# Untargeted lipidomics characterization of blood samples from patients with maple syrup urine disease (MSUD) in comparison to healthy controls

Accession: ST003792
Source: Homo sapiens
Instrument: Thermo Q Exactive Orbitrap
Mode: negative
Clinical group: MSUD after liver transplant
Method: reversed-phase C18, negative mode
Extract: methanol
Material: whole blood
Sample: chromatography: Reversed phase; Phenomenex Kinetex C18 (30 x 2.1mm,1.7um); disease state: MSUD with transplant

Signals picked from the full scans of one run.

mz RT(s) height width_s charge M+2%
240.9682 102 7.3e3 5 - -
593.1227 102 7.3e3 6 - -
256.1999 102 6.9e3 6 - -
137.0262 102 6.0e3 6 - -
185.1004 102 5.7e3 4 - -
353.2005 102 9.0e4 5 1 -
654.1554 102 1.8e4 11 - -
477.2138 102 1.1e4 2 - -
506.2341 102 1.1e4 4 - -
1229.3318 103 1.2e5 8 1 36
514.6731 103 5.8e4 3 2 -
238.9125 103 3.4e4 61 - -
672.2243 103 2.7e4 11 - -
396.1462 103 2.1e4 5 - -
321.2435 103 1.9e4 5 - -
1227.3356 103 1.5e4 8 - -
385.2597 103 6.5e3 6 - -
570.1724 103 9.2e4 10 1 9
630.1779 103 5.7e4 10 1 -
676.2252 103 5.2e4 9 - -
1247.3421 103 4.9e4 7 - -
1249.3476 103 2.1e4 7 - -
505.2283 103 1.3e4 3 - -
623.6692 103 1.1e4 6 - -
544.3037 103 8.5e3 10 - -
233.1544 104 1.1e5 6 1 -
615.1703 104 9.5e4 11 1 -
696.1655 104 2.1e4 11 - -
697.1702 104 1.6e4 12 - -
397.2266 104 6.1e4 4 1 -
253.1446 104 8.8e3 37 - -
162.9301 104 6.7e3 19 - -
127.0499 104 5.5e3 5 - -
672.1883 105 9.4e4 13 1 -
1289.3901 105 7.8e4 8 1 38
526.3151 105 7.0e4 3 1 -
291.2001 105 5.5e4 13 - -
430.3174 105 5.0e4 3 1 -
1248.3453 105 4.4e4 9 - -
1177.4231 105 1.9e4 2 - -
1307.3989 105 1.0e4 6 - -
237.9163 105 9.9e3 44 - -
1245.3464 105 9.1e3 5 - -
329.0307 105 7.0e3 22 - -
619.2892 105 1.1e5 3 1 -
463.1662 105 7.3e4 2 1 29
561.2508 105 5.8e4 3 1 -
396.2521 105 1.8e4 4 - -
449.1507 105 1.5e4 2 - -
660.1677 105 1.2e4 14 - -
551.0326 105 9.1e3 4 - -
172.0969 105 9.0e3 15 - -
139.0500 105 7.0e3 4 - -
595.2894 106 5.0e4 4 - -
249.1858 106 3.9e4 3 - -
429.3335 106 3.0e4 5 - -
441.2528 106 2.9e4 5 - -
191.9831 106 1.9e4 84 - -
710.1502 106 1.8e4 16 1 52
1228.3385 106 1.8e4 11 - -
180.9226 106 1.4e4 87 - -
696.2015 106 1.1e4 12 - -
1287.3917 106 1.0e4 8 1 -
160.9344 106 1.1e5 71 - -
277.2173 106 1.0e5 4 1 -
570.2839 106 9.7e4 3 1 -
480.3330 106 3.7e4 3 - -
563.2178 106 2.9e4 3 - -
301.2172 106 1.9e4 4 - -
485.2792 106 1.5e4 5 - -
673.2274 106 1.5e4 11 - -
255.2467 106 1.3e4 10 - -
529.3047 106 1.0e4 4 - -
163.0754 106 1.0e4 36 - -
422.3276 106 8.0e3 3 - -
201.1490 106 7.8e3 18 - -
255.1602 106 7.5e3 6 - -
207.0504 106 7.1e3 8 - -
159.9381 107 4.1e4 47 - -
337.1845 107 3.1e4 10 - -
505.2125 107 2.3e4 3 - -
677.2282 107 1.0e4 7 - -
245.1394 107 7.2e3 15 - -
297.2799 107 7.0e3 11 - -
225.1856 107 1.4e5 4 1 -
460.2450 107 7.6e4 4 1 -
993.4110 107 3.0e4 3 1 -
520.2525 107 1.2e4 4 - -
542.2481 107 1.1e4 3 - -
476.2191 108 2.2e4 4 - -
757.4908 108 1.4e4 2 - -
323.1898 108 2.4e4 5 - -
680.3414 108 1.4e4 2 - -
335.1899 108 1.3e4 2 - -
243.1964 108 8.4e3 7 - -
258.1792 108 7.9e3 11 - -
207.0116 108 5.5e3 6 - -
433.2359 109 4.9e4 4 1 -
421.2267 109 4.0e4 4 - -
457.2360 109 4.0e4 4 - -
